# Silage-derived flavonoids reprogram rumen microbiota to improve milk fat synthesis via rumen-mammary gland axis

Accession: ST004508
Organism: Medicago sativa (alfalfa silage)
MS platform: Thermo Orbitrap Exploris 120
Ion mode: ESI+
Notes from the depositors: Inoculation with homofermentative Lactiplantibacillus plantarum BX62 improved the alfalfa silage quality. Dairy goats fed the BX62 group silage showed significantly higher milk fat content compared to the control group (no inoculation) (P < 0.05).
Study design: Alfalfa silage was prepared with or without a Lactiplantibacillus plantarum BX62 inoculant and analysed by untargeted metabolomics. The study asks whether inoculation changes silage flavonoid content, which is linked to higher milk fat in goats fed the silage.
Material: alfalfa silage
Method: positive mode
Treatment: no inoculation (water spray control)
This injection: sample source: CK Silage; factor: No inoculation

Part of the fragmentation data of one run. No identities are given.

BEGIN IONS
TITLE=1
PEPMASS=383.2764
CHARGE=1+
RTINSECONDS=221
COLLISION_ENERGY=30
353.2701 6
359.9860 9
360.9868 11
378.9998 5
383.2797 999
END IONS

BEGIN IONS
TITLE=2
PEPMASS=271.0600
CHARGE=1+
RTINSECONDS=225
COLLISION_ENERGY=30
159.0809 5
271.0599 999
END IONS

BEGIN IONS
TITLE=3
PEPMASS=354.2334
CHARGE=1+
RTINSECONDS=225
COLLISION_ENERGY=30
120.0655 10
354.2328 999
END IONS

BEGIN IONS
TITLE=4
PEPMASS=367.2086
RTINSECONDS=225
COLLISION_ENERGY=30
93.0695 14
181.0710 12
291.1259 18
321.1649 19
331.1544 13
349.2043 24
367.2061 999
END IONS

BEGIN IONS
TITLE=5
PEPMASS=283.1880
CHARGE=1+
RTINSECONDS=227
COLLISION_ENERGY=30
69.0699 12
81.0699 17
83.0856 16
95.0854 17
97.1013 12
109.1011 10
120.0808 19
125.0960 9
135.1169 10
283.1880 999
END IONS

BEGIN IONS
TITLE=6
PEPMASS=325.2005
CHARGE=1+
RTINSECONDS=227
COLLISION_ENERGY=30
81.0699 155
83.0492 122
109.1012 177
113.0598 182
133.1012 172
151.1118 130
271.1697 119
289.1802 247
307.1896 219
325.1987 999
END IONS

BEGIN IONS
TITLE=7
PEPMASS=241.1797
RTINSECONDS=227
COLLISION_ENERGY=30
67.0543 160
71.0492 312
81.0699 201
93.0700 148
97.0648 696
97.1011 205
109.1013 177
125.0961 190
195.1381 544
241.1780 999
END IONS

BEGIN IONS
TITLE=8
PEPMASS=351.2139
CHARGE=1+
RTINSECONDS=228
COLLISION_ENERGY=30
333.2038 17
351.2143 999
END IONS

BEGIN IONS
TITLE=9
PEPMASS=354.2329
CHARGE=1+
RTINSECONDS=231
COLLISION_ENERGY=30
335.2170 11
354.2331 999
END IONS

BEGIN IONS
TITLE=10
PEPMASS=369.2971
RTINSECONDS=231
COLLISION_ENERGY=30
69.0699 8
95.0855 17
109.1012 11
133.1013 9
135.1168 9
149.1326 9
175.1481 12
231.2112 11
272.1862 11
369.2973 999
END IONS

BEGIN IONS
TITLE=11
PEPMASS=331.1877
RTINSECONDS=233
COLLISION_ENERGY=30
221.1148 11
270.0526 51
277.2160 12
287.0562 12
313.1782 32
315.0501 168
316.0574 111
317.0613 13
331.1876 999
END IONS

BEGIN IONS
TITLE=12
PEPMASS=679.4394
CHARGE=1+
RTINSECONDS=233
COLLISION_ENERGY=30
275.1497 30
315.1812 42
333.1935 62
351.2020 999
352.2031 168
END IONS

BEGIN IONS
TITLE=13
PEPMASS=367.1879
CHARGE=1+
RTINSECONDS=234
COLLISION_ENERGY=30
86.0965 66
95.0857 51
109.1019 44
121.1008 45
277.2173 49
305.2115 67
349.1975 104
367.1933 999
END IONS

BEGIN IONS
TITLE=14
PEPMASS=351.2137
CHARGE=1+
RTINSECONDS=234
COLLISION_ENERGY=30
351.2141 999
351.3262 7
END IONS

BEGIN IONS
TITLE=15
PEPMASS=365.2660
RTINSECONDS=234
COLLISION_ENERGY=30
81.0702 6
86.0963 7
95.0861 5
132.1027 5
195.0985 7
221.1147 8
275.2025 6
303.1961 6
335.2564 19
365.2692 999
END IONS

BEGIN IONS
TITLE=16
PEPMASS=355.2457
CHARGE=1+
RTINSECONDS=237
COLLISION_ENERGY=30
62.0601 7
291.1959 12
355.2450 999
END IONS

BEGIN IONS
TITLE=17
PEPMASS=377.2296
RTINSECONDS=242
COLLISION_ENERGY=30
84.0808 21
120.0809 9
130.0862 9
223.1308 21
230.1543 13
248.1643 15
264.1584 9
359.2204 9
377.2301 999
END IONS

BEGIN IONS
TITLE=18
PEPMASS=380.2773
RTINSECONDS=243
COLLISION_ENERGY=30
81.0698 836
86.0964 764
107.0856 578
121.1012 648
161.1329 590
205.0835 606
250.1783 999
317.2080 937
334.2363 683
361.2344 615
END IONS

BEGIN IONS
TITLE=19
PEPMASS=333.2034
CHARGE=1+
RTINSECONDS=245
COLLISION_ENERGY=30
315.1928 37
333.2037 999
END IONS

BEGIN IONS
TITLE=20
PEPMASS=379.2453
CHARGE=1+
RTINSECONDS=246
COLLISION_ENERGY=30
378.2285 10
379.2458 999
379.3749 7
END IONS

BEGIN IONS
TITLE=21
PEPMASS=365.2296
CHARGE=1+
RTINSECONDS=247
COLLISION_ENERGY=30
81.0698 7
86.0964 6
93.0696 5
275.1994 8
305.2477 6
347.2193 6
365.2292 999
END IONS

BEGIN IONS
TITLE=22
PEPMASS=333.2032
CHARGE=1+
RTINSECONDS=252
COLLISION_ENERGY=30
332.3446 17
333.2038 999
END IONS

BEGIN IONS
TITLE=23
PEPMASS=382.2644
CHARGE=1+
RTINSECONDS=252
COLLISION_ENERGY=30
59.0492 25
95.0853 8
207.0663 7
382.2644 999
END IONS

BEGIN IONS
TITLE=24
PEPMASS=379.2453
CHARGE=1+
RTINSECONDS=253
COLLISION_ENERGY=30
361.2341 6
379.2458 999
END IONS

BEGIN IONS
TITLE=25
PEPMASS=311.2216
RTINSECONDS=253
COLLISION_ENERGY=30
67.0542 562
69.0700 525
81.0699 999
95.0855 899
109.1012 511
133.1013 550
275.2007 761
279.2321 749
293.2080 594
311.2176 794
END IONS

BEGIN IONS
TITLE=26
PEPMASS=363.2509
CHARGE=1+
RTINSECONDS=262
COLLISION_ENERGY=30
69.0701 9
81.0702 12
86.0966 9
95.0858 9
133.1021 8
181.1235 11
291.1983 10
300.2928 12
345.2424 21
363.2545 999
END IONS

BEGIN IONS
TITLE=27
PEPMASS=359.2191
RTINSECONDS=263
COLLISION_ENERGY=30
81.0700 6
83.0858 8
86.0967 9
95.0853 6
109.1015 6
277.2158 6
359.2191 999
END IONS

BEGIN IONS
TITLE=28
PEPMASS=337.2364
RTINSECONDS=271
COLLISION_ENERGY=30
81.0699 193
95.0855 141
97.1011 139
107.0856 123
109.0648 137
125.0963 144
273.1852 181
291.1956 999
319.2266 271
337.2342 864
END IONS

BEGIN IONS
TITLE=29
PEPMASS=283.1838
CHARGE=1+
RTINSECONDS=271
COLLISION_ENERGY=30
57.0699 305
153.0484 999
154.0519 34
END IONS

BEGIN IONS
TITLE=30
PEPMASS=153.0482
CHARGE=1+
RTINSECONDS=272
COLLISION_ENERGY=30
69.0637 10
97.0585 6
125.0535 82
125.0647 20
153.0483 999
END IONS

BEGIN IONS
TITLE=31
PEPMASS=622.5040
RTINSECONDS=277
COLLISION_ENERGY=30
74.0600 145
499.2133 227
517.2235 354
529.2250 218
535.2362 151
545.2185 972
563.2291 524
573.2136 426
577.2455 185
605.2393 999
END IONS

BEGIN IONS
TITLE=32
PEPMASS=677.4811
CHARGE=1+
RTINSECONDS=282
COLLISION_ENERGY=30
347.2608 6
677.4817 999
END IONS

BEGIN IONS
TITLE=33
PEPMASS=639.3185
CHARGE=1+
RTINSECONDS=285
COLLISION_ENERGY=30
71.0368 40
493.2213 21
507.2375 47
566.2520 80
567.2590 59
579.2797 158
580.2783 40
607.2586 20
621.2958 23
639.3127 999
END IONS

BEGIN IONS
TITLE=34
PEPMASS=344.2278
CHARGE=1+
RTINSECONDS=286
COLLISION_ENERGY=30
60.0444 9
88.0756 12
344.2254 999
END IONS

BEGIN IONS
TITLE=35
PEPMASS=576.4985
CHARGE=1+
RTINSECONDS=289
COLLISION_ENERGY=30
67.0543 219
81.0699 348
95.0856 351
109.1013 175
262.2533 302
280.2638 306
298.2743 306
558.4889 999
559.4922 220
576.5054 765
END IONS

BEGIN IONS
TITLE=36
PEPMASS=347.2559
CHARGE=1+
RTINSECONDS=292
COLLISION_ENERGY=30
81.0700 11
86.0964 7
95.0857 12
107.0856 7
121.1013 9
135.0810 12
149.1322 7
177.1272 15
284.2937 18
347.2560 999
END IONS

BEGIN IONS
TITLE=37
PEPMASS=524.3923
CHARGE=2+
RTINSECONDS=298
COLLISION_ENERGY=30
117.0912 999
121.1011 381
173.1540 338
175.1331 353
191.1435 328
209.1540 669
270.2061 383
298.2759 336
316.2859 355
506.4086 594
END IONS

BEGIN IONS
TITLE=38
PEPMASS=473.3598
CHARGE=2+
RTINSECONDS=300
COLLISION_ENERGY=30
119.0856 377
121.1013 228
133.1014 267
135.1171 311
161.1325 714
179.1431 247
259.2057 365
277.2162 626
455.3530 400
473.3654 999
END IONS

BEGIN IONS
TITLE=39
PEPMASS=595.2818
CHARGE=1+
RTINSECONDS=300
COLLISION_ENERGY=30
66.0281 23
66.0331 69
460.2221 18
461.2289 50
462.2349 45
506.2244 34
533.2556 29
534.2581 352
535.2607 171
595.2814 999
END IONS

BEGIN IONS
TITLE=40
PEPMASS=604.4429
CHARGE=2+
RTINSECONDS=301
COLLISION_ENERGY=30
133.1021 460
135.1159 413
188.9781 378
217.6532 310
306.2817 372
487.9154 337
529.2186 341
545.2528 999
561.2209 445
END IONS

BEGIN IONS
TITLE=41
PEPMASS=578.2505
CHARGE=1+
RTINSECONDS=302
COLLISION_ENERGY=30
67.0545 461
69.0700 362
71.0856 349
81.0701 999
83.0856 391
95.0856 944
109.1012 356
128.0712 360
519.2438 482
520.2372 472
END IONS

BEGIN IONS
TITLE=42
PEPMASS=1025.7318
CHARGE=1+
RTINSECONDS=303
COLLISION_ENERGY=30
113.9733 49
114.0848 16
1025.7330 999
END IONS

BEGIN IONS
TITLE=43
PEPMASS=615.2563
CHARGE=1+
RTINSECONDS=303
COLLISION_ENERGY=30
510.2031 35
539.2418 999
540.2451 196
615.2595 29
END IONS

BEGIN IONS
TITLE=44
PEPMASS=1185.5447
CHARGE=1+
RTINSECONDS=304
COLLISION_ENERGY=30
533.2538 127
534.2573 24
593.2746 999
594.2762 191
END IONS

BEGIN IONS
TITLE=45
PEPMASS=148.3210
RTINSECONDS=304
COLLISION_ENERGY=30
148.1121 209
149.0232 999
149.0595 180
149.0964 320
149.1324 795
156.9695 115
228.5456 150
330.9127 123
334.1499 126
643.9696 140
END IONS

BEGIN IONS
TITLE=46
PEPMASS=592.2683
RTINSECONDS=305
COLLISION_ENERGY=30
65.9206 161
447.2154 21
459.2157 22
460.2253 75
461.2332 69
492.2538 26
505.2214 56
533.2538 999
564.2355 26
565.2816 37
END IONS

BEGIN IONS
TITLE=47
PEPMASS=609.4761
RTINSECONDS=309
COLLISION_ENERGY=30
309.2790 584
310.2824 322
461.2279 91
462.2342 137
463.2397 86
547.2712 66
548.2739 421
549.2768 999
550.2797 90
577.2669 54
END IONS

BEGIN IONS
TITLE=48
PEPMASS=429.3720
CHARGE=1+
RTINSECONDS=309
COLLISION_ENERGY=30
57.0699 145
71.0856 120
85.1012 82
163.1118 186
165.0911 999
177.0913 115
191.1067 121
205.1225 144
411.3641 83
429.3774 775
END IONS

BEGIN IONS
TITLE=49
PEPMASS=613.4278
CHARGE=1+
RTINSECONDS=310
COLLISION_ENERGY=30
331.1720 5
613.4282 999
END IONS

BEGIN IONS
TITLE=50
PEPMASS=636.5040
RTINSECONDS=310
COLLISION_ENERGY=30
309.2791 531
310.2828 137
473.2357 86
485.2331 51
531.2394 52
549.2878 52
559.2709 999
587.2654 225
619.2919 719
636.5026 131
END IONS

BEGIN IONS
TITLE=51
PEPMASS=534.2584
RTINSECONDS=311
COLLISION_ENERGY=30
433.1975 76
434.2480 107
435.2537 440
447.2165 314
461.2328 90
463.2867 104
506.2312 226
507.2750 999
517.2574 67
534.2608 127
END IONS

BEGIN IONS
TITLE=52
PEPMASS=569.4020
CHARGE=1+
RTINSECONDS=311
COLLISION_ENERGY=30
569.1668 7
569.4025 999
569.5879 8
569.6344 6
END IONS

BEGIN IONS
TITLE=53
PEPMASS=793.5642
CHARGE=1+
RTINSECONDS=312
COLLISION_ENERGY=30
792.6014 9
793.1767 6
793.5643 999
793.8696 6
793.9504 6
END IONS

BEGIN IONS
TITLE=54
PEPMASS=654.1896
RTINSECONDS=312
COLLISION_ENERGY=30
494.1527 210
503.2441 113
549.2864 184
550.2885 129
566.2886 277
567.2919 173
594.1691 999
595.1725 246
635.2868 278
636.2905 184
END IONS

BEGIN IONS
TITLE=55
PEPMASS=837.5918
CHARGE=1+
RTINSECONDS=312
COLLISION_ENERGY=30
93.0678 47
837.5906 999
END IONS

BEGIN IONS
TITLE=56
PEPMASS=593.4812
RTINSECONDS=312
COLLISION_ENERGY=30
65.9210 162
66.0325 48
309.2797 73
310.2829 38
460.2254 109
461.2321 118
505.2220 79
533.2552 999
534.2581 283
551.2660 40
END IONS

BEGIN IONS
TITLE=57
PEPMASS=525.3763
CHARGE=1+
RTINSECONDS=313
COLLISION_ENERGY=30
60.0444 8
71.0856 6
89.0595 10
200.2019 9
525.3766 999
END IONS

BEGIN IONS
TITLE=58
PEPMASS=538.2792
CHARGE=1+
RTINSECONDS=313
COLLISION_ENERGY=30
436.2586 41
437.2609 71
438.2632 19
448.2174 16
449.2222 58
465.2962 17
508.2323 32
509.2840 148
510.2857 64
538.2794 999
END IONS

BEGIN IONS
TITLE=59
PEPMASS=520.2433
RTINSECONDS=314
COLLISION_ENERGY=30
60.0445 39
69.0698 39
81.0700 62
89.0598 47
95.0856 44
109.1008 39
262.2544 44
266.1746 43
309.2792 999
310.2827 41
END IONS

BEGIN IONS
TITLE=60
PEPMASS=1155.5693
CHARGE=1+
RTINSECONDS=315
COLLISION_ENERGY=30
423.3628 28
507.2772 40
535.2705 921
536.2737 178
561.2864 221
562.2898 51
593.2795 21
621.3074 999
622.3107 224
END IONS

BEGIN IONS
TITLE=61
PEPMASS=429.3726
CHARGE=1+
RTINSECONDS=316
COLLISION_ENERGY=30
57.0700 166
71.0855 116
95.0856 84
163.1117 179
165.0911 999
177.0912 108
191.1064 95
205.1226 163
219.1379 94
429.3756 785
END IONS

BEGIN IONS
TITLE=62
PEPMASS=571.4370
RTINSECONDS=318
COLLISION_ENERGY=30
81.0699 521
89.0598 660
93.0700 493
95.0856 530
107.0856 538
119.0857 720
133.1012 509
145.1017 584
553.5091 516
571.4335 999
END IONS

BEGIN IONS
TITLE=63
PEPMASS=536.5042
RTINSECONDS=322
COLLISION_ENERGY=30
262.2531 476
435.2541 179
436.2585 396
448.2191 255
462.2373 85
464.2915 92
507.2272 182
508.2802 999
509.2835 140
518.4943 195
END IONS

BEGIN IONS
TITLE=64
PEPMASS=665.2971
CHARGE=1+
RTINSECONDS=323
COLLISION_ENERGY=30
73.9243 36
533.2551 168
534.2592 36
593.2760 942
594.2789 224
605.2759 28
665.2968 999
END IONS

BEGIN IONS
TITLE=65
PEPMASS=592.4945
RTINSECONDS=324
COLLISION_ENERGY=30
65.9212 190
447.2135 34
460.2261 111
461.2342 79
492.2524 29
505.2203 88
533.2550 999
564.2375 32
565.2845 49
574.4844 65
END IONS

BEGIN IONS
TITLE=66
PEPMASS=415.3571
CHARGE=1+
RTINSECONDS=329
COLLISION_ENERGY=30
81.0699 245
93.0699 230
95.0855 211
107.0855 274
109.1010 190
135.1169 326
150.0676 241
151.0754 999
191.1068 343
415.3576 901
END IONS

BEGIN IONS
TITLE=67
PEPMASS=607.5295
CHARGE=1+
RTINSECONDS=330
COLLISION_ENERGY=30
327.0782 136
383.1411 324
439.2036 566
440.2072 89
495.2660 999
496.2697 202
535.2710 55
547.2709 197
551.3290 505
552.3313 128
END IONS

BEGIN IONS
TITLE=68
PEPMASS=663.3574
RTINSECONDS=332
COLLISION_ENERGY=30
327.0782 36
383.1406 172
439.2032 468
440.2067 51
495.2655 999
496.2692 145
551.3282 606
552.3315 105
607.3906 519
608.3939 87
END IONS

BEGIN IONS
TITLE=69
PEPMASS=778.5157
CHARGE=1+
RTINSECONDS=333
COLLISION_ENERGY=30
116.0706 999
116.1062 36
117.0743 28
165.0909 66
439.2031 34
495.2657 85
496.2690 25
551.3278 59
607.3909 52
663.4529 59
END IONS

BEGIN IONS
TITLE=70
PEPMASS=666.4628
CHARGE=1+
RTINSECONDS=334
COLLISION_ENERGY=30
440.2065 385
441.2095 443
496.2691 616
497.2721 999
498.2751 269
552.3317 236
553.3347 624
554.3376 203
609.3976 542
610.4004 223
END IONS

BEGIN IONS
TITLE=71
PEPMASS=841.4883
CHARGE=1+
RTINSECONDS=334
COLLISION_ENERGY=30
535.2700 56
593.2756 66
735.4630 251
736.4666 78
763.4577 240
764.4616 75
791.4503 52
823.4794 999
824.4822 351
841.4856 357
END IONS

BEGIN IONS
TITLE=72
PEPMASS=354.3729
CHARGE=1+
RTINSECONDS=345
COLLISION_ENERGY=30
88.1121 5
284.2951 48
354.3730 999
END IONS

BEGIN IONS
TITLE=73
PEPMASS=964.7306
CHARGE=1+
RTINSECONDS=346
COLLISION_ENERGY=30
219.1748 40
354.3735 135
387.1147 51
443.1772 274
499.2399 999
500.2434 191
555.3024 503
556.3060 97
611.3649 527
612.3690 124
END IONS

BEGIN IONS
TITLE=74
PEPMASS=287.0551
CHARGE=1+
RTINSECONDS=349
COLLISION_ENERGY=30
144.1022 8
287.0552 999
END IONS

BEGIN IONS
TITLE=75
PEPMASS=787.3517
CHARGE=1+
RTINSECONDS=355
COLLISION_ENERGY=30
119.0104 13
127.0005 24
184.0741 18
285.0219 117
481.3293 65
525.3187 201
526.3224 31
566.3464 14
701.3505 19
787.3509 999
END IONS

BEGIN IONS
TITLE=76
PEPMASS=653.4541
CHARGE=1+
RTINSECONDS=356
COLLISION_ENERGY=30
104.9922 51
268.9978 33
309.2792 176
310.2815 96
315.1901 26
434.7490 25
593.2936 28
594.2840 27
595.2882 57
653.4639 999
END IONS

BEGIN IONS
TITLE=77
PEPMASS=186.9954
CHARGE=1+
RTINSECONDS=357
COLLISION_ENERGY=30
104.9923 999
END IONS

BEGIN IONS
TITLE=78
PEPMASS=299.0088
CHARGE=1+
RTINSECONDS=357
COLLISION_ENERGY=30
104.9922 40
134.0190 24
135.0029 999
167.0080 62
280.2639 23
END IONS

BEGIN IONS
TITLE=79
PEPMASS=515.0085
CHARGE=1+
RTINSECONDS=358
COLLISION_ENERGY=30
104.9924 740
186.9955 920
187.9987 25
268.9987 999
270.0019 31
351.0043 22
END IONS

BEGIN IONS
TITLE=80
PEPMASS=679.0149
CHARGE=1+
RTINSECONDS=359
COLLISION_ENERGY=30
104.9923 287
186.9955 641
268.9692 21
268.9987 999
270.0024 35
351.0046 68
433.0053 193
END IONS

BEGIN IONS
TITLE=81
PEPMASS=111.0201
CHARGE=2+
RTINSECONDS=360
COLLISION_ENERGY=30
77.9987 271
79.4978 439
87.0040 348
88.0042 999
88.5031 561
90.5069 364
91.0058 414
99.5122 964
100.0111 358
111.0203 342
END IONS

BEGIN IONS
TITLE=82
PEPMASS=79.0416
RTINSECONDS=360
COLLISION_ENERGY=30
41.0387 25
42.0339 9
43.0543 44
52.0308 63
55.0180 62
57.0335 11
61.0106 35
63.9978 49
77.0387 10
79.0417 999
END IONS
